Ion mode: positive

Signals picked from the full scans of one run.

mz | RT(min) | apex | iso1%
505.260 | 14.44 | 4.6e1 | -
182.963 | 14.44 | 4.3e1 | -
145.957 | 14.44 | 3.0e1 | -
466.421 | 14.44 | 1.4e1 | -
113.963 | 14.44 | 1.3e1 | -
100.015 | 14.45 | 1.7e1 | -
245.878 | 14.46 | 2.1e1 | -
542.202 | 14.46 | 1.6e1 | -
156.999 | 14.46 | 9.1e0 | -
239.249 | 14.46 | 8.1e0 | -
507.271 | 14.47 | 3.8e1 | -
467.282 | 14.47 | 3.7e1 | -
543.199 | 14.47 | 2.9e1 | -
149.022 | 14.47 | 1.0e1 | -
304.981 | 14.47 | 9.1e0 | -
291.120 | 14.47 | 5.1e0 | -
378.365 | 14.48 | 9.1e0 | -
113.516 | 14.48 | 7.1e0 | -
291.617 | 14.49 | 1.9e1 | -
433.243 | 14.49 | 8.7e0 | -
1023.474 | 14.49 | 7.1e0 | -
243.888 | 14.49 | 4.8e1 | -
241.890 | 14.49 | 2.1e1 | -
125.968 | 14.49 | 9.1e0 | -
224.996 | 14.49 | 7.1e0 | -
449.272 | 14.50 | 2.5e1 | -
113.019 | 14.51 | 3.0e1 | -
485.287 | 14.51 | 2.9e1 | -
443.343 | 14.51 | 1.0e1 | -
101.505 | 14.51 | 9.1e0 | -
100.012 | 14.52 | 2.0e1 | -
608.607 | 14.52 | 1.0e1 | -
554.557 | 14.52 | 7.1e0 | -
284.914 | 14.53 | 2.1e1 | -
101.965 | 14.53 | 7.8e0 | -
146.988 | 14.53 | 7.1e0 | -
354.936 | 14.53 | 7.1e0 | -
245.883 | 14.54 | 4.1e1 | -
314.281 | 14.54 | 3.2e1 | -
540.193 | 14.54 | 2.2e1 | -
483.275 | 14.54 | 1.9e1 | -
144.984 | 14.54 | 1.7e1 | -
113.966 | 14.54 | 1.2e1 | -
355.300 | 14.54 | 6.1e0 | -
337.269 | 14.54 | 6.1e0 | -
270.099 | 14.54 | 4.5e1 | -
304.974 | 14.54 | 1.2e1 | -
546.512 | 14.54 | 8.1e0 | -
449.268 | 14.55 | 3.0e1 | -
138.974 | 14.55 | 1.1e1 | -
239.229 | 14.56 | 6.1e0 | -
271.098 | 14.57 | 1.8e1 | -
114.015 | 14.57 | 1.5e1 | -
663.456 | 14.57 | 7.1e0 | -
182.202 | 14.57 | 7.1e0 | -
142.991 | 14.58 | 2.8e1 | -
101.510 | 14.58 | 1.2e1 | -
464.421 | 14.58 | 8.1e0 | -
113.015 | 14.59 | 3.6e1 | -
256.267 | 14.59 | 2.5e1 | -
338.341 | 14.59 | 1.3e1 | -
117.959 | 14.59 | 1.0e1 | -
542.205 | 14.60 | 1.3e1 | -
576.543 | 14.60 | 7.2e0 | -
504.460 | 14.61 | 6.1e0 | -
508.497 | 14.62 | 1.0e1 | -
688.131 | 14.62 | 6.1e0 | -
528.337 | 14.62 | 4.1e0 | -
566.548 | 14.63 | 1.6e1 | -
144.984 | 14.63 | 1.6e1 | -
101.014 | 14.63 | 1.0e1 | -
536.509 | 14.63 | 9.1e0 | -
113.963 | 14.64 | 1.8e1 | -
102.128 | 14.64 | 1.0e1 | -
560.507 | 14.64 | 7.1e0 | -
470.461 | 14.64 | 5.9e0 | -
223.988 | 14.65 | 2.6e1 | -
506.258 | 14.65 | 1.5e1 | -
538.185 | 14.65 | 6.1e0 | -
553.556 | 14.65 | 6.1e0 | -
102.511 | 14.65 | 5.1e0 | -
182.968 | 14.65 | 4.2e1 | -
682.362 | 14.66 | 1.4e1 | -
655.350 | 14.66 | 1.1e1 | -
510.497 | 14.66 | 1.0e1 | -
590.563 | 14.66 | 7.1e0 | -
668.327 | 14.66 | 6.2e0 | -
516.470 | 14.66 | 5.5e0 | -
138.979 | 14.67 | 1.4e1 | -
592.584 | 14.67 | 1.1e1 | -
388.129 | 14.67 | 7.1e0 | -
506.258 | 14.68 | 1.5e1 | -
433.227 | 14.68 | 9.1e0 | -
101.973 | 14.68 | 6.1e0 | -
664.682 | 14.68 | 5.1e0 | -
566.550 | 14.69 | 1.4e1 | -
464.432 | 14.69 | 1.0e1 | -
536.193 | 14.69 | 7.9e0 | -
598.515 | 14.69 | 7.1e0 | -
654.342 | 14.70 | 3.2e1 | -
223.991 | 14.70 | 3.2e1 | -
928.267 | 14.70 | 5.7e0 | -
541.196 | 14.71 | 4.6e1 | -
594.597 | 14.71 | 1.4e1 | -
110.022 | 14.71 | 1.2e1 | -
269.093 | 14.71 | 1.0e1 | -
137.965 | 14.71 | 9.4e0 | -
154.970 | 14.71 | 8.1e0 | -
609.599 | 14.71 | 6.1e0 | -
247.890 | 14.71 | 6.1e0 | -
507.272 | 14.71 | 3.6e1 | -
113.018 | 14.71 | 3.4e1 | -
564.542 | 14.71 | 1.5e1 | -
393.800 | 14.71 | 5.1e0 | -
302.978 | 14.72 | 2.1e1 | -
452.403 | 14.72 | 8.1e0 | -
158.971 | 14.73 | 1.7e1 | -
171.148 | 14.73 | 5.1e0 | -
639.136 | 14.74 | 1.7e1 | -
494.474 | 14.74 | 1.5e1 | -
378.356 | 14.74 | 7.1e0 | -
270.098 | 14.75 | 4.4e1 | -
506.479 | 14.75 | 1.4e1 | -
468.462 | 14.75 | 1.3e1 | -
638.639 | 14.75 | 1.2e1 | -
101.071 | 14.76 | 3.1e1 | -
241.887 | 14.76 | 2.0e1 | -
518.472 | 14.76 | 1.1e1 | -
271.098 | 14.76 | 1.6e1 | -
522.502 | 14.76 | 1.2e1 | -
113.965 | 14.76 | 1.0e1 | -
270.604 | 14.77 | 1.6e1 | -
568.583 | 14.77 | 1.2e1 | -
578.557 | 14.77 | 1.1e1 | -
101.013 | 14.77 | 1.1e1 | -
530.475 | 14.77 | 9.1e0 | -
502.425 | 14.77 | 5.1e0 | -
223.987 | 14.78 | 2.5e1 | -
114.015 | 14.78 | 9.1e0 | -
182.964 | 14.79 | 4.7e1 | -
596.609 | 14.79 | 1.5e1 | -
511.508 | 14.79 | 1.0e1 | -
117.959 | 14.79 | 7.1e0 | -
624.656 | 14.80 | 1.0e1 | -
466.256 | 14.81 | 4.1e1 | -
637.308 | 14.81 | 2.7e1 | -
110.021 | 14.81 | 1.6e1 | -
313.907 | 14.81 | 1.1e1 | -
146.978 | 14.81 | 1.0e1 | -
654.342 | 14.81 | 8.1e0 | -
102.131 | 14.82 | 1.3e1 | -
928.255 | 14.82 | 8.1e0 | -
486.495 | 14.82 | 6.1e0 | -
467.279 | 14.83 | 3.0e1 | -
101.074 | 14.83 | 2.9e1 | -
186.978 | 14.84 | 4.2e1 | -
542.209 | 14.84 | 1.1e1 | -
544.479 | 14.84 | 1.0e1 | -
498.512 | 14.84 | 7.1e0 | -
592.589 | 14.85 | 1.7e1 | -
506.255 | 14.85 | 1.5e1 | -
594.608 | 14.85 | 1.2e1 | -
484.484 | 14.85 | 1.1e1 | -
167.991 | 14.85 | 9.1e0 | -
302.984 | 14.86 | 2.6e1 | -
494.468 | 14.86 | 1.7e1 | -
485.296 | 14.86 | 1.7e1 | -
101.507 | 14.86 | 1.5e1 | -
286.910 | 14.87 | 2.0e1 | -
338.348 | 14.87 | 1.7e1 | -
117.962 | 14.87 | 1.1e1 | -
580.582 | 14.87 | 1.6e1 | -
574.549 | 14.87 | 1.0e1 | -
662.656 | 14.87 | 8.1e0 | -
564.550 | 14.88 | 1.7e1 | -
522.504 | 14.88 | 1.6e1 | -
506.474 | 14.88 | 1.5e1 | -
688.123 | 14.88 | 6.1e0 | -
689.124 | 14.88 | 6.1e0 | -
110.019 | 14.89 | 2.0e1 | -
114.018 | 14.89 | 1.5e1 | -
596.608 | 14.89 | 1.4e1 | -
634.607 | 14.89 | 1.3e1 | -
520.480 | 14.90 | 2.0e1 | -
552.539 | 14.90 | 1.7e1 | -
480.456 | 14.90 | 1.6e1 | -
512.515 | 14.90 | 1.4e1 | -
632.607 | 14.90 | 1.2e1 | -
623.634 | 14.90 | 1.0e1 | -
245.884 | 14.91 | 3.9e1 | -
314.281 | 14.91 | 1.5e1 | -
618.588 | 14.91 | 1.4e1 | -
167.995 | 14.91 | 9.1e0 | -
157.081 | 14.91 | 6.4e0 | -
112.363 | 14.91 | 6.1e0 | -
630.610 | 14.92 | 1.1e1 | -
312.272 | 14.92 | 9.1e0 | -
490.463 | 14.92 | 8.8e0 | -
100.954 | 14.93 | 1.3e1 | -
114.015 | 14.93 | 1.3e1 | -
483.276 | 14.93 | 1.2e1 | -
788.623 | 14.93 | 8.1e0 | -
223.993 | 14.93 | 3.9e1 | -
510.508 | 14.93 | 1.8e1 | -
247.882 | 14.93 | 9.6e0 | -
539.194 | 14.94 | 3.3e1 | -
536.527 | 14.94 | 1.8e1 | -
532.484 | 14.94 | 1.6e1 | -
600.556 | 14.94 | 1.0e1 | -
664.700 | 14.94 | 9.1e0 | -
470.469 | 14.94 | 7.1e0 | -
110.956 | 14.94 | 6.9e0 | -
579.543 | 14.94 | 6.1e0 | -
102.131 | 14.95 | 2.0e1 | -
337.279 | 14.95 | 9.7e0 | -
341.914 | 14.95 | 7.2e0 | -
313.907 | 14.96 | 1.6e1 | -
578.187 | 14.96 | 1.1e1 | -
588.539 | 14.96 | 1.1e1 | -
136.017 | 14.96 | 7.1e0 | -
165.994 | 14.97 | 2.7e1 | -
113.963 | 14.97 | 1.2e1 | -
215.890 | 14.97 | 7.1e0 | -
505.258 | 14.98 | 4.3e1 | -
541.204 | 14.98 | 3.6e1 | -
578.568 | 14.98 | 2.0e1 | -
566.557 | 14.98 | 1.9e1 | -
552.554 | 14.98 | 1.5e1 | -
562.533 | 14.98 | 1.5e1 | -
282.903 | 14.98 | 1.0e1 | -
466.271 | 14.98 | 2.1e1 | -
507.486 | 14.98 | 9.8e0 | -
113.969 | 14.99 | 2.2e1 | -
636.642 | 14.99 | 1.9e1 | -
596.627 | 14.99 | 1.4e1 | -
580.583 | 14.99 | 1.3e1 | -
577.566 | 14.99 | 1.1e1 | -
470.468 | 14.99 | 1.1e1 | -
256.916 | 15.00 | 2.3e1 | -
550.516 | 15.00 | 2.0e1 | -
532.473 | 15.00 | 1.3e1 | -
564.560 | 15.01 | 2.0e1 | -
482.458 | 15.01 | 1.6e1 | -
510.518 | 15.02 | 2.2e1 | -
506.483 | 15.02 | 1.7e1 | -
532.473 | 15.02 | 1.3e1 | -
673.647 | 15.02 | 7.1e0 | -
594.592 | 15.03 | 2.2e1 | -
610.630 | 15.03 | 1.4e1 | -
103.957 | 15.03 | 1.3e1 | -
137.969 | 15.03 | 1.0e1 | -
524.519 | 15.04 | 2.2e1 | -
494.819 | 15.04 | 2.0e1 | -
112.239 | 15.04 | 6.7e0 | -
241.888 | 15.05 | 2.4e1 | -
624.639 | 15.05 | 1.5e1 | -
644.623 | 15.05 | 1.4e1 | -
102.507 | 15.05 | 1.3e1 | -
137.959 | 15.05 | 7.1e0 | -
532.482 | 15.06 | 2.1e1 | -
568.571 | 15.06 | 1.9e1 | -
102.133 | 15.06 | 1.5e1 | -
581.588 | 15.06 | 1.0e1 | -
617.571 | 15.06 | 9.1e0 | -
507.267 | 15.07 | 4.7e1 | -
338.346 | 15.07 | 2.5e1 | -
313.916 | 15.07 | 2.4e1 | -
111.692 | 15.07 | 1.4e1 | -
125.984 | 15.07 | 7.1e0 | -
534.490 | 15.08 | 1.5e1 | -
595.602 | 15.08 | 1.3e1 | -
579.574 | 15.08 | 9.2e0 | -
528.566 | 15.08 | 8.1e0 | -
636.625 | 15.09 | 1.9e1 | -
608.617 | 15.09 | 1.6e1 | -
167.989 | 15.09 | 1.3e1 | -
145.957 | 15.09 | 4.7e1 | -
144.982 | 15.09 | 4.0e1 | -
620.622 | 15.09 | 1.9e1 | -
631.607 | 15.09 | 1.1e1 | -
664.666 | 15.09 | 1.1e1 | -
498.510 | 15.10 | 2.0e1 | -
551.533 | 15.10 | 1.5e1 | -
101.965 | 15.10 | 1.5e1 | -
156.996 | 15.11 | 2.3e1 | -
566.555 | 15.11 | 2.1e1 | -
655.616 | 15.11 | 7.1e0 | -
286.908 | 15.12 | 2.8e1 | -
538.528 | 15.12 | 2.7e1 | -
480.449 | 15.12 | 1.9e1 | -
110.020 | 15.13 | 2.5e1 | -
574.538 | 15.13 | 1.7e1 | -
302.983 | 15.13 | 1.6e1 | -
470.477 | 15.13 | 1.3e1 | -
611.616 | 15.13 | 1.3e1 | -
578.555 | 15.14 | 2.4e1 | -
634.621 | 15.15 | 2.5e1 | -
698.649 | 15.15 | 8.1e0 | -
131.537 | 15.15 | 5.1e0 | -
596.615 | 15.15 | 2.5e1 | -
562.530 | 15.15 | 2.0e1 | -
648.651 | 15.15 | 2.0e1 | -
137.969 | 15.15 | 1.4e1 | -
136.022 | 15.15 | 1.3e1 | -
530.469 | 15.15 | 1.1e1 | -
676.663 | 15.15 | 1.0e1 | -
125.977 | 15.15 | 1.0e1 | -
146.984 | 15.16 | 3.7e1 | -
138.980 | 15.16 | 3.4e1 | -
536.511 | 15.16 | 3.0e1 | -
548.508 | 15.16 | 2.5e1 | -
590.559 | 15.16 | 2.4e1 | -
183.961 | 15.16 | 1.1e1 | -
592.588 | 15.17 | 2.1e1 | -
302.898 | 15.17 | 1.5e1 | -
466.447 | 15.17 | 5.1e0 | -
520.495 | 15.18 | 1.9e1 | -
314.271 | 15.18 | 1.3e1 | -
224.987 | 15.19 | 1.4e1 | -
112.967 | 15.19 | 1.3e1 | -
538.537 | 15.20 | 2.6e1 | -
467.282 | 15.20 | 2.2e1 | -
549.513 | 15.20 | 1.6e1 | -
112.285 | 15.20 | 6.7e0 | -
101.508 | 15.20 | 4.1e1 | -
508.478 | 15.20 | 2.4e1 | -
606.600 | 15.20 | 2.1e1 | -
635.631 | 15.20 | 1.4e1 | -
642.595 | 15.20 | 1.3e1 | -
145.955 | 15.21 | 4.3e1 | -
165.992 | 15.21 | 4.2e1 | -
114.016 | 15.21 | 2.9e1 | -
568.569 | 15.21 | 2.1e1 | -
113.516 | 15.21 | 1.7e1 | -
182.190 | 15.21 | 1.5e1 | -
660.625 | 15.21 | 1.3e1 | -
302.988 | 15.21 | 1.1e1 | -
637.281 | 15.21 | 1.0e1 | -
511.495 | 15.21 | 9.8e0 | -
217.104 | 15.21 | 6.1e0 | -
100.957 | 15.22 | 2.3e1 | -
574.521 | 15.22 | 1.4e1 | -
580.224 | 15.22 | 9.1e0 | -
313.903 | 15.23 | 2.4e1 | -
156.992 | 15.23 | 1.9e1 | -
928.227 | 15.23 | 1.2e1 | -
554.554 | 15.24 | 3.2e1 | -
485.298 | 15.24 | 1.4e1 | -
246.883 | 15.24 | 1.2e1 | -
149.024 | 15.24 | 1.1e1 | -
678.665 | 15.24 | 1.1e1 | -
453.787 | 15.25 | 3.2e1 | -
313.908 | 15.25 | 2.4e1 | -
620.612 | 15.25 | 2.3e1 | -
183.964 | 15.25 | 1.2e1 | -
117.962 | 15.26 | 2.7e1 | -
113.963 | 15.26 | 1.5e1 | -
605.566 | 15.26 | 1.4e1 | -
608.615 | 15.26 | 2.8e1 | -
449.259 | 15.26 | 1.5e1 | -
124.970 | 15.26 | 1.0e1 | -
170.095 | 15.26 | 8.1e0 | -
592.581 | 15.27 | 3.3e1 | -
662.653 | 15.27 | 2.8e1 | -
146.980 | 15.27 | 2.1e1 | -
518.463 | 15.27 | 1.6e1 | -
562.534 | 15.28 | 2.9e1 | -
256.919 | 15.28 | 2.7e1 | -
536.525 | 15.29 | 3.5e1 | -
113.519 | 15.29 | 1.6e1 | -
594.275 | 15.30 | 3.4e1 | -
110.017 | 15.30 | 2.7e1 | -
244.891 | 15.30 | 2.7e1 | -
560.515 | 15.30 | 2.0e1 | -
512.511 | 15.30 | 1.9e1 | -
102.506 | 15.30 | 1.5e1 | -
494.819 | 15.31 | 3.3e1 | -
673.617 | 15.31 | 1.3e1 | -
100.950 | 15.31 | 1.3e1 | -
686.641 | 15.31 | 1.3e1 | -
534.508 | 15.32 | 2.1e1 | -
636.648 | 15.32 | 2.1e1 | -
522.496 | 15.33 | 3.2e1 | 47
594.596 | 15.33 | 2.6e1 | -
618.613 | 15.33 | 2.4e1 | -
532.484 | 15.33 | 2.2e1 | -
927.237 | 15.33 | 2.1e1 | -
103.960 | 15.33 | 1.7e1 | -
391.283 | 15.33 | 1.5e1 | -
140.949 | 15.33 | 8.5e0 | -
101.011 | 15.34 | 3.4e1 | -
117.959 | 15.34 | 2.2e1 | -
602.561 | 15.34 | 2.2e1 | -
632.604 | 15.34 | 2.1e1 | -
561.513 | 15.34 | 1.4e1 | -
358.821 | 15.34 | 7.1e0 | -
564.537 | 15.35 | 3.4e1 | -
142.992 | 15.36 | 3.1e1 | -
554.574 | 15.36 | 1.9e1 | -
508.488 | 15.36 | 1.6e1 | -
